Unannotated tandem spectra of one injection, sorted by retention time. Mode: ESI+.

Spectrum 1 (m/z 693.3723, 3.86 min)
141.109 / 49, 149.002 / 53, 169.100 / 84, 188.107 / 60, 217.082 / 53, 227.113 / 50, 229.098 / 90, 235.102 / 51, 247.114 / 999, 248.083 / 53, 248.111 / 187, 249.130 / 72, 272.152 / 104, 284.133 / 69, 298.179 / 50, 325.181 / 52, 336.109 / 52, 341.139 / 55, 454.256 / 84, 515.275 / 49, 599.616 / 72, 682.366 / 51

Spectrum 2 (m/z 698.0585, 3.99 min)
156.129 / 54, 164.060 / 55, 169.134 / 125, 183.152 / 114, 186.112 / 55, 187.105 / 999, 188.112 / 80, 197.125 / 126, 211.145 / 71, 215.148 / 67, 219.136 / 109, 240.043 / 58, 240.132 / 177, 353.211 / 109, 354.228 / 58, 420.214 / 59, 456.215 / 83, 480.265 / 68, 506.196 / 68, 622.035 / 68, 651.401 / 55, 692.325 / 56

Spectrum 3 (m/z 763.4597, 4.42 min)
375.211 / 121, 393.224 / 999, 394.226 / 268

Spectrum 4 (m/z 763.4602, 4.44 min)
86.098 / 35, 115.045 / 36, 129.102 / 37, 140.072 / 40, 147.115 / 35, 159.094 / 47, 162.053 / 34, 186.124 / 32, 187.109 / 35, 199.145 / 35, 209.088 / 35, 216.134 / 48, 272.167 / 47, 273.146 / 50, 375.213 / 157, 376.220 / 43, 377.216 / 50, 393.223 / 999, 394.227 / 210, 450.280 / 35, 467.194 / 37, 732.351 / 37

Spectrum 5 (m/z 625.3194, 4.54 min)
331.952 / 41, 413.978 / 33, 415.979 / 43, 455.991 / 42, 475.994 / 78, 477.987 / 50, 540.004 / 175, 541.011 / 74, 558.017 / 57, 622.029 / 999, 623.030 / 340

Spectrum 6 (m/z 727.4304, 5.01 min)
86.098 / 61, 169.140 / 76, 173.092 / 59, 185.052 / 57, 197.135 / 61, 201.098 / 63, 201.119 / 79, 212.144 / 52, 217.121 / 53, 318.201 / 59, 348.121 / 54, 373.189 / 93, 375.137 / 58, 375.214 / 999, 376.221 / 254, 377.224 / 103, 378.295 / 48, 524.244 / 52

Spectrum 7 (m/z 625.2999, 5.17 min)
227.977 / 31, 233.051 / 59, 289.946 / 37, 309.936 / 37, 393.942 / 35, 415.970 / 63, 475.987 / 62, 477.972 / 84, 540.003 / 179, 540.997 / 42, 558.010 / 46, 621.849 / 40, 622.008 / 999, 622.154 / 51, 622.235 / 45, 623.010 / 324

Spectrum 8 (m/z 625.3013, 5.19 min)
269.944 / 51, 290.887 / 40, 299.179 / 47, 331.931 / 61, 352.958 / 51, 353.944 / 42, 393.961 / 50, 393.999 / 57, 394.988 / 54, 414.008 / 47, 415.983 / 44, 475.990 / 110, 477.956 / 69, 478.018 / 120, 479.029 / 53, 539.911 / 75, 540.015 / 265, 540.913 / 51, 541.026 / 51, 558.034 / 88, 622.028 / 999, 623.047 / 428

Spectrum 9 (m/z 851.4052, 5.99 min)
119.073 / 38, 120.067 / 31, 437.204 / 999, 437.306 / 65, 438.146 / 147, 438.181 / 137, 438.218 / 351, 439.190 / 45, 439.251 / 37

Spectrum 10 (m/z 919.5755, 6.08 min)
104.108 / 73, 184.071 / 123, 450.291 / 40, 468.303 / 999, 469.306 / 288, 470.308 / 55

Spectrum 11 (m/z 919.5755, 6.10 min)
104.106 / 131, 105.109 / 32, 184.075 / 191, 450.298 / 77, 468.308 / 999, 469.223 / 37, 469.310 / 202, 470.323 / 79, 490.278 / 33

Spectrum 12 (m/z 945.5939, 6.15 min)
184.073 / 999, 185.080 / 56, 494.324 / 888, 495.324 / 151

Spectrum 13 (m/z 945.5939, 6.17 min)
184.074 / 999, 185.078 / 54, 311.265 / 37, 474.262 / 43, 494.325 / 762, 495.331 / 188, 496.242 / 98, 496.331 / 43, 516.306 / 41

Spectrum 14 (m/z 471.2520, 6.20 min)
104.109 / 70, 120.964 / 46, 164.010 / 101, 184.074 / 380, 185.069 / 37, 194.998 / 80, 258.089 / 32, 311.254 / 168, 413.176 / 73, 413.204 / 97, 431.212 / 999, 447.175 / 176, 448.189 / 43, 468.304 / 77

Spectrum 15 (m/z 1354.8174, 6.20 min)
184.070 / 50, 434.271 / 81, 452.281 / 999, 453.283 / 218, 454.305 / 67, 474.271 / 60, 494.332 / 126, 496.096 / 59, 516.305 / 101, 903.543 / 176, 903.603 / 88, 904.569 / 125, 905.526 / 73, 992.472 / 54, 1350.682 / 59, 1351.639 / 74

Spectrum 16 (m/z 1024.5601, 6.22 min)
104.102 / 116, 216.062 / 86, 280.239 / 60, 311.190 / 89, 311.248 / 425, 312.256 / 130, 313.251 / 57, 393.243 / 51, 434.259 / 171, 452.274 / 999, 453.226 / 77, 453.275 / 232, 454.286 / 67, 494.317 / 415, 495.328 / 126, 516.308 / 121, 517.343 / 75, 541.293 / 57

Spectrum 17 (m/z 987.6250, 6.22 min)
104.108 / 103, 184.073 / 120, 476.302 / 33, 494.315 / 999, 495.318 / 290, 496.311 / 35, 496.331 / 38, 987.628 / 181

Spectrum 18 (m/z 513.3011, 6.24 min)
104.109 / 547, 146.983 / 108, 311.259 / 81, 457.233 / 999, 458.240 / 43, 476.314 / 60

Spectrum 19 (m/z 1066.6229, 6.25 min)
104.108 / 166, 184.077 / 100, 494.325 / 999, 495.324 / 251, 495.401 / 91, 496.335 / 45, 516.307 / 58

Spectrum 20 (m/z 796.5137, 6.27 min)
104.084 / 54, 104.107 / 468, 105.109 / 41, 146.983 / 116, 311.243 / 46, 311.291 / 38, 457.071 / 44, 457.135 / 110, 457.236 / 532, 458.147 / 35, 458.240 / 98, 458.289 / 42, 494.337 / 35, 516.146 / 128, 516.178 / 165, 516.241 / 356, 516.312 / 999, 517.154 / 56, 517.220 / 80, 517.286 / 154, 517.364 / 110, 518.322 / 81

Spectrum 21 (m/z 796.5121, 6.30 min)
104.108 / 632, 105.111 / 67, 184.077 / 82, 386.148 / 31, 391.139 / 35, 457.153 / 47, 457.240 / 471, 458.241 / 114, 459.236 / 31, 476.309 / 31, 494.320 / 33, 516.314 / 999, 517.245 / 30, 517.319 / 260, 517.373 / 38, 518.306 / 70

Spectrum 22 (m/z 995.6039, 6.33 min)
86.081 / 44, 102.054 / 43, 104.106 / 222, 104.132 / 63, 184.069 / 202, 446.071 / 47, 476.325 / 78, 494.274 / 84, 494.328 / 999, 495.327 / 421, 504.305 / 90, 516.241 / 44, 516.301 / 280, 517.299 / 123

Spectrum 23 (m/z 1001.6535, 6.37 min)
104.107 / 151, 184.074 / 999, 185.072 / 58, 338.274 / 46, 361.269 / 35, 385.274 / 76, 478.287 / 84, 482.325 / 427, 483.317 / 58, 483.344 / 78, 484.327 / 50, 494.327 / 46, 495.329 / 47, 500.274 / 65, 502.291 / 90, 504.308 / 220, 505.308 / 52, 520.341 / 673, 521.336 / 245, 522.263 / 43, 522.349 / 39, 526.300 / 121

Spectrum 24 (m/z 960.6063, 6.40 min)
104.109 / 65, 184.073 / 160, 338.283 / 38, 464.310 / 64, 479.337 / 30, 482.324 / 999, 483.258 / 37, 483.328 / 175, 484.325 / 39, 542.325 / 32

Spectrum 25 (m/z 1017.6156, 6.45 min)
104.106 / 37, 184.070 / 121, 494.327 / 58, 520.274 / 43, 520.340 / 999, 521.341 / 265, 522.347 / 72, 542.313 / 85, 543.326 / 43, 544.343 / 50

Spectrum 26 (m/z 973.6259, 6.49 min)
104.104 / 35, 184.074 / 125, 313.272 / 60, 502.340 / 44, 520.251 / 51, 520.339 / 999, 521.338 / 253, 522.337 / 36, 522.359 / 39, 542.321 / 30

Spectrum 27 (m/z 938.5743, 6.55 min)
184.070 / 34, 216.063 / 54, 282.283 / 30, 313.276 / 645, 314.283 / 168, 393.233 / 61, 436.291 / 272, 437.283 / 59, 454.294 / 999, 455.301 / 177, 456.310 / 36, 476.284 / 45, 477.279 / 31, 518.317 / 31

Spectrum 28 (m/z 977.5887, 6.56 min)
104.105 / 31, 184.073 / 864, 313.272 / 288, 314.274 / 97, 339.283 / 58, 436.279 / 112, 437.282 / 38, 454.289 / 999, 455.292 / 192, 456.300 / 43, 496.336 / 645, 497.341 / 137, 506.291 / 41, 518.313 / 42, 520.333 / 92, 521.343 / 57, 524.297 / 70

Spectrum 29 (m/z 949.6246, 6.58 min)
184.073 / 879, 185.077 / 68, 496.326 / 999, 497.327 / 285, 498.331 / 38

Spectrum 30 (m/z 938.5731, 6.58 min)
184.073 / 93, 216.061 / 74, 313.273 / 684, 314.277 / 171, 315.277 / 30, 393.243 / 39, 436.279 / 296, 437.279 / 43, 454.293 / 999, 455.297 / 189, 456.298 / 59, 476.278 / 105, 477.279 / 56, 496.339 / 45, 497.347 / 37, 518.319 / 46

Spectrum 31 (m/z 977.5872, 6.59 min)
104.106 / 42, 184.072 / 759, 282.272 / 33, 313.216 / 32, 313.273 / 358, 314.271 / 94, 339.283 / 60, 393.237 / 34, 436.277 / 257, 437.282 / 80, 454.291 / 999, 455.293 / 235, 476.268 / 37, 478.336 / 32, 496.278 / 38, 496.337 / 662, 497.344 / 88, 506.287 / 37, 518.315 / 65, 520.336 / 70, 521.339 / 43, 524.292 / 40

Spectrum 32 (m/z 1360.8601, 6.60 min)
436.284 / 41, 454.218 / 40, 454.293 / 999, 455.300 / 217, 456.297 / 57, 907.577 / 133, 908.587 / 58

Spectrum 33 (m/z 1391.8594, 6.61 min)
184.063 / 36, 436.282 / 66, 454.293 / 999, 455.296 / 341, 456.302 / 73, 476.273 / 39, 481.310 / 31, 496.347 / 82, 907.569 / 133, 908.587 / 56, 909.562 / 31

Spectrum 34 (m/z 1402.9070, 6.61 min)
184.054 / 73, 184.075 / 103, 313.262 / 44, 454.229 / 110, 454.274 / 129, 455.259 / 47, 462.275 / 36, 474.258 / 35, 480.278 / 47, 496.129 / 74, 496.321 / 999, 497.202 / 58, 497.255 / 105, 497.329 / 251, 498.214 / 40, 498.273 / 48, 498.317 / 59, 508.349 / 35, 546.086 / 40, 546.249 / 49, 949.592 / 57

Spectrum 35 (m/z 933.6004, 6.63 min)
184.075 / 32, 313.271 / 162, 314.271 / 45, 339.281 / 999, 340.278 / 204, 436.282 / 101, 454.208 / 30, 454.284 / 627, 455.285 / 104, 476.266 / 75, 477.265 / 39, 480.297 / 381, 481.308 / 70, 482.283 / 37, 482.317 / 54

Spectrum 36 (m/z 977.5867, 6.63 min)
104.106 / 78, 184.075 / 308, 185.071 / 35, 313.267 / 53, 436.288 / 55, 454.294 / 200, 455.300 / 81, 478.333 / 50, 496.345 / 999, 497.348 / 273, 498.356 / 45, 518.329 / 30, 519.337 / 32, 524.313 / 37

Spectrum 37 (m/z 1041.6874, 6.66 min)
104.107 / 423, 184.077 / 314, 185.083 / 44, 496.356 / 773, 497.358 / 337, 498.359 / 72, 518.336 / 119, 518.399 / 69, 519.330 / 48, 529.368 / 45, 546.370 / 999, 547.377 / 300, 548.365 / 57, 548.391 / 58, 561.405 / 32, 649.476 / 42

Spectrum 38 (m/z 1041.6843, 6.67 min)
104.107 / 141, 184.074 / 144, 496.343 / 999, 497.347 / 280, 528.344 / 32, 546.358 / 984, 546.430 / 43, 547.363 / 266, 548.364 / 54, 599.447 / 41, 649.452 / 31, 1041.690 / 425

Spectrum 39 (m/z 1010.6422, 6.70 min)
104.091 / 43, 104.107 / 141, 480.310 / 38, 496.339 / 999, 497.344 / 320, 498.348 / 79, 518.154 / 31, 518.322 / 497, 519.326 / 189, 520.331 / 35

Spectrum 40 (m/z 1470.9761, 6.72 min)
480.288 / 67, 496.207 / 58, 496.331 / 326, 497.335 / 104, 497.380 / 79, 518.293 / 42, 518.362 / 59, 991.486 / 219, 991.659 / 999, 991.738 / 692, 991.919 / 60, 992.452 / 98, 992.654 / 491, 992.751 / 380, 992.877 / 53, 992.950 / 39, 993.505 / 53, 993.618 / 122, 993.669 / 174, 993.735 / 114, 994.618 / 53, 994.749 / 39

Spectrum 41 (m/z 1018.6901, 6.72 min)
104.108 / 156, 184.074 / 664, 185.078 / 43, 496.341 / 999, 497.344 / 300, 498.345 / 47, 518.321 / 180, 519.323 / 126, 520.339 / 56, 522.358 / 683, 523.358 / 198, 524.364 / 48, 1014.651 / 52, 1015.663 / 36, 1018.689 / 223

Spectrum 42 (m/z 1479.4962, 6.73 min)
496.204 / 65, 496.255 / 116, 496.345 / 999, 497.239 / 49, 497.348 / 221, 498.344 / 70, 518.332 / 185, 522.292 / 53, 522.356 / 308, 523.358 / 53, 975.642 / 131, 991.346 / 55, 991.443 / 69, 991.540 / 55, 991.683 / 355, 992.639 / 201, 997.610 / 58, 998.658 / 69, 1001.615 / 85, 1002.730 / 59, 1017.695 / 67, 1018.699 / 53

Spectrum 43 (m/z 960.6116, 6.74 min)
184.073 / 39, 216.063 / 32, 308.295 / 30, 339.290 / 438, 340.293 / 105, 419.252 / 50, 462.297 / 212, 463.300 / 61, 480.156 / 87, 480.306 / 999, 481.306 / 317, 482.310 / 71, 522.339 / 40, 522.376 / 35

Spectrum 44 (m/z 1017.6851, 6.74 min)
104.108 / 179, 184.074 / 843, 185.075 / 41, 478.325 / 58, 496.255 / 41, 496.341 / 999, 497.343 / 262, 498.356 / 38, 518.325 / 146, 519.333 / 68, 522.357 / 846, 523.361 / 246, 524.379 / 63, 1017.693 / 292

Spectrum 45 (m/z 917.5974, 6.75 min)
216.066 / 37, 284.296 / 40, 339.293 / 448, 340.300 / 110, 419.262 / 68, 420.281 / 40, 438.303 / 481, 439.306 / 107, 440.315 / 37, 462.303 / 207, 463.309 / 62, 480.314 / 999, 481.319 / 279, 482.318 / 52

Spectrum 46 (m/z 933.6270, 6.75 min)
104.106 / 73, 184.076 / 139, 478.339 / 48, 480.319 / 33, 496.342 / 999, 497.346 / 265, 498.354 / 50

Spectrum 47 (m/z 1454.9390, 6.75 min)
480.131 / 36, 480.307 / 108, 496.169 / 44, 496.260 / 160, 496.340 / 999, 496.456 / 50, 497.337 / 266, 497.364 / 293, 498.307 / 52, 498.360 / 103, 503.321 / 33, 518.367 / 35, 522.355 / 119, 975.624 / 216, 976.627 / 75, 976.679 / 139, 978.676 / 33, 991.589 / 37, 1413.850 / 40

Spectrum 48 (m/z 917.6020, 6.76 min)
216.071 / 37, 284.297 / 33, 308.308 / 36, 339.302 / 490, 340.310 / 120, 419.238 / 36, 419.281 / 38, 420.268 / 32, 420.301 / 46, 438.314 / 502, 438.396 / 45, 439.271 / 44, 439.321 / 89, 462.316 / 249, 463.322 / 76, 480.180 / 39, 480.325 / 999, 481.327 / 276, 482.301 / 37, 482.342 / 55

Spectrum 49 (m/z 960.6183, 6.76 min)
184.073 / 142, 216.062 / 38, 339.286 / 365, 340.291 / 88, 419.252 / 37, 462.296 / 202, 463.300 / 50, 480.306 / 999, 481.309 / 289, 482.314 / 59, 522.353 / 137, 523.360 / 46

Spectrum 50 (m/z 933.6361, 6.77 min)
104.109 / 80, 184.073 / 100, 478.328 / 38, 496.216 / 32, 496.339 / 999, 497.342 / 307, 498.344 / 45

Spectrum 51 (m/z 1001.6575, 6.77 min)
104.110 / 47, 184.074 / 894, 185.077 / 60, 339.284 / 35, 496.349 / 41, 518.316 / 156, 522.204 / 53, 522.251 / 65, 522.350 / 999, 522.418 / 116, 523.358 / 254, 524.351 / 66, 562.349 / 42

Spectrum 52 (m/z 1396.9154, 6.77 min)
339.304 / 54, 438.289 / 182, 439.299 / 180, 480.253 / 104, 480.310 / 999, 481.309 / 612, 482.321 / 92, 496.329 / 211, 496.361 / 102, 518.315 / 55, 522.348 / 568, 523.355 / 81, 917.599 / 480, 918.588 / 277, 919.612 / 187, 959.609 / 738, 960.622 / 296, 961.598 / 273, 962.682 / 58

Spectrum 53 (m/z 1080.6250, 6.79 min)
104.108 / 41, 339.284 / 257, 340.254 / 42, 340.291 / 66, 462.256 / 114, 462.291 / 193, 463.301 / 52, 480.185 / 30, 480.300 / 999, 480.412 / 31, 481.304 / 219, 482.315 / 39, 496.339 / 42

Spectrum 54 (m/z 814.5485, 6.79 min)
104.105 / 290, 184.070 / 141, 197.134 / 36, 255.152 / 30, 415.201 / 34, 459.204 / 64, 459.247 / 421, 460.263 / 51, 485.250 / 61, 496.351 / 38, 504.343 / 45, 516.297 / 38, 518.318 / 999, 519.326 / 326, 520.262 / 39, 520.334 / 72, 544.302 / 64, 544.344 / 83, 639.463 / 31

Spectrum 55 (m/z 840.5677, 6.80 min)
104.075 / 30, 104.106 / 558, 146.983 / 34, 485.206 / 41, 485.265 / 489, 486.232 / 33, 486.269 / 113, 544.221 / 30, 544.337 / 999, 545.339 / 242, 546.347 / 79

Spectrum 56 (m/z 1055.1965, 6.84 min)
104.106 / 54, 339.270 / 30, 454.296 / 42, 505.361 / 30, 522.294 / 85, 522.357 / 999, 523.365 / 515, 524.372 / 41, 544.337 / 269, 544.394 / 48, 545.333 / 64, 1043.705 / 224, 1044.718 / 148, 1045.697 / 133

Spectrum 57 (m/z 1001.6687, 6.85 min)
104.107 / 132, 184.073 / 87, 480.344 / 223, 481.350 / 153, 482.360 / 218, 483.363 / 37, 504.353 / 32, 522.252 / 64, 522.354 / 999, 523.357 / 274, 524.361 / 45

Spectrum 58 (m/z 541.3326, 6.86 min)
86.096 / 31, 104.107 / 601, 146.981 / 86, 339.289 / 45, 485.263 / 999, 486.266 / 77

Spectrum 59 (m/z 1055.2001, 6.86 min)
104.110 / 135, 184.062 / 42, 454.290 / 80, 504.356 / 64, 518.335 / 56, 522.353 / 999, 523.352 / 273, 524.359 / 105, 525.377 / 52, 544.328 / 402, 545.327 / 123, 572.373 / 53, 1040.650 / 67, 1043.687 / 265, 1044.702 / 117, 1045.607 / 45, 1045.668 / 42

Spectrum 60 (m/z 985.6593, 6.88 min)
104.109 / 309, 184.012 / 53, 184.053 / 81, 184.079 / 160, 504.290 / 43, 504.341 / 35, 522.146 / 103, 522.322 / 988, 522.353 / 999, 523.167 / 46, 523.268 / 112, 523.328 / 282, 523.427 / 184, 524.258 / 34, 524.310 / 40, 524.382 / 40

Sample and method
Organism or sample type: Mus musculus
Instrument: maXis
Study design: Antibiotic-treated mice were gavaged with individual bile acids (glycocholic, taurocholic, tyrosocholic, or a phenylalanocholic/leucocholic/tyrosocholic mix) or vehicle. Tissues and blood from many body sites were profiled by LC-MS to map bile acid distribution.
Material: colon
Extract: methanol-water (7:3)
Method: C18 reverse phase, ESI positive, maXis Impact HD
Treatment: vehicle gavage
Background: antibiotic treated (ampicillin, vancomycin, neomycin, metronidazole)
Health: healthy
Study: Antibiotic Mice All Tissue
Repository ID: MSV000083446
